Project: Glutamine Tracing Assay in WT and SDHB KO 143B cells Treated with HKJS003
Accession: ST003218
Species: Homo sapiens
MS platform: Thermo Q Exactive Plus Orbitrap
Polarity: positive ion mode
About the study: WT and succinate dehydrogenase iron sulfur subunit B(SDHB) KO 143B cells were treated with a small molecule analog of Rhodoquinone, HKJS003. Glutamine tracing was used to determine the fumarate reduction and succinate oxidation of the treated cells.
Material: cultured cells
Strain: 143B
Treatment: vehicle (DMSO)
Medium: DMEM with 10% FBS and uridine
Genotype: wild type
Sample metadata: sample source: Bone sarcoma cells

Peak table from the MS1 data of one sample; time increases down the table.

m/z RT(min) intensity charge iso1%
150.061 8.56 3.3e5 - -
143.082 8.56 8.8e4 - -
357.072 8.56 6.4e4 - -
180.045 8.56 5.8e4 - -
142.134 8.56 5.7e4 - -
112.076 8.59 2.6e5 - -
155.080 8.59 1.4e5 - -
288.075 8.59 9.2e4 - -
126.055 8.59 9.0e4 - -
131.082 8.59 8.7e4 - -
269.248 8.59 8.6e4 - -
333.084 8.61 4.2e5 - -
87.045 8.61 4.0e5 - -
157.074 8.61 2.7e5 - -
101.060 8.61 2.6e5 - -
100.022 8.61 2.2e5 - -
621.190 8.61 2.2e5 - -
615.175 8.61 1.9e5 - -
179.126 8.61 1.8e5 - -
223.169 8.61 1.1e5 - -
138.103 8.61 1.1e5 - -
238.076 8.61 1.0e5 - -
97.085 8.61 9.0e4 - -
338.082 8.61 6.9e4 - -
334.079 8.64 3.2e5 - -
162.022 8.64 2.2e5 - -
519.179 8.64 1.9e5 - -
620.192 8.64 1.6e5 - -
337.085 8.64 1.5e5 - -
643.172 8.64 1.2e5 - -
109.081 8.64 1.2e5 - -
108.084 8.64 1.1e5 - -
190.108 8.64 9.8e4 - -
637.156 8.64 9.8e4 - -
349.057 8.64 9.5e4 - -
324.217 8.64 9.1e4 - -
183.169 8.64 8.0e4 - -
146.981 8.66 3.7e5 - -
242.077 8.66 2.9e5 - -
233.059 8.66 2.6e5 - -
76.022 8.66 1.7e5 - -
347.044 8.66 1.3e5 - -
185.117 8.66 1.2e5 - -
126.103 8.66 1.2e5 - -
227.201 8.66 1.1e5 - -
348.044 8.66 1.0e5 - -
122.085 8.66 8.9e4 - -
131.165 8.66 7.8e4 - -
76.040 8.68 3.0e5 - -
352.062 8.68 2.9e5 - -
137.071 8.68 2.0e5 - -
333.177 8.68 1.8e5 - -
82.052 8.68 1.7e5 - -
107.047 8.68 1.5e5 - -
252.108 8.68 1.4e5 - -
172.080 8.68 1.1e5 - -
210.087 8.68 1.0e5 - -
200.165 8.68 8.7e4 - -
214.091 8.71 4.0e5 - -
80.050 8.71 3.2e5 - -
362.064 8.71 1.5e5 - -
198.038 8.71 9.8e4 - -
103.059 8.73 4.0e5 - -
174.087 8.73 3.7e5 - -
175.084 8.73 3.4e5 - -
104.056 8.73 3.2e5 - -
129.085 8.73 2.2e5 - -
438.379 8.73 1.3e5 - -
90.063 8.73 1.1e5 - -
209.154 8.73 9.5e4 - -
150.128 8.73 8.7e4 - -
250.093 8.75 4.1e5 - -
513.140 8.75 2.6e5 - -
340.028 8.75 2.4e5 - -
298.097 8.75 2.3e5 - -
105.065 8.75 2.3e5 - -
518.156 8.75 1.9e5 - -
79.042 8.75 1.5e5 - -
251.021 8.75 1.4e5 - -
198.085 8.75 1.3e5 - -
199.144 8.75 1.1e5 - -
114.055 8.75 1.0e5 - -
132.166 8.75 8.7e4 - -
140.143 8.75 6.4e4 - -
421.111 8.78 3.4e5 - -
403.132 8.78 2.5e5 - -
184.097 8.80 3.9e5 - -
184.048 8.80 2.4e5 - -
212.101 8.80 1.4e5 - -
212.212 8.80 1.3e5 - -
139.988 8.80 1.1e5 - -
491.158 8.80 1.1e5 - -
168.123 8.80 1.1e5 - -
141.114 8.80 1.0e5 - -
133.099 8.82 1.9e5 - -
146.081 8.82 1.5e5 - -
218.150 8.82 1.4e5 - -
107.061 8.82 1.3e5 - -
443.135 8.82 1.2e5 - -
172.170 8.82 1.1e5 - -
